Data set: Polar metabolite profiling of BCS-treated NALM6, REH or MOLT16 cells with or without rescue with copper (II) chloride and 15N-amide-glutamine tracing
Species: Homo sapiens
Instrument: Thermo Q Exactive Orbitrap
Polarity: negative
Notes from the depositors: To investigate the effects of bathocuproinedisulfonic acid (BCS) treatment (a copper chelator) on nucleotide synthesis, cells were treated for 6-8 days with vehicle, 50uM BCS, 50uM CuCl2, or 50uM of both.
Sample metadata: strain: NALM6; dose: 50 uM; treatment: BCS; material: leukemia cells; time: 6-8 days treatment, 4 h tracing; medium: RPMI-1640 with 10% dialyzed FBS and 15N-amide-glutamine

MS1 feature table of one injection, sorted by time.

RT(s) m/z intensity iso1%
717 128.970 8.4e5 13
717 321.008 5.9e5 14
717 452.083 4.2e5 -
717 588.076 3.7e5 28
717 221.939 2.5e5 -
717 273.007 2.5e5 -
717 200.954 2.3e5 -
717 299.916 2.2e5 -
717 215.057 2.0e5 -
717 259.985 2.0e5 -
717 112.990 1.9e5 -
717 259.008 1.6e5 27
717 258.985 1.4e5 -
717 165.099 1.3e5 -
718 226.933 1.3e5 -
719 148.956 1.9e6 -
719 364.053 1.6e6 17
719 290.948 6.1e5 12
719 132.997 5.1e5 -
719 88.986 4.4e5 -
719 202.943 3.5e5 -
719 292.068 3.0e5 -
719 277.018 2.9e5 -
719 320.992 1.8e5 11
719 185.988 1.7e5 -
719 432.986 1.6e5 -
719 269.015 1.5e5 -
719 300.914 1.5e5 -
719 293.535 1.3e5 -
719 144.947 1.2e5 -
719 399.059 1.1e5 -
720 278.016 7.0e5 -
720 296.026 8.6e5 -
720 200.966 5.3e5 -
720 204.981 3.6e5 -
720 304.012 2.6e5 -
720 289.001 2.2e5 -
720 225.538 2.1e5 -
720 154.949 1.8e5 -
720 186.966 1.8e5 -
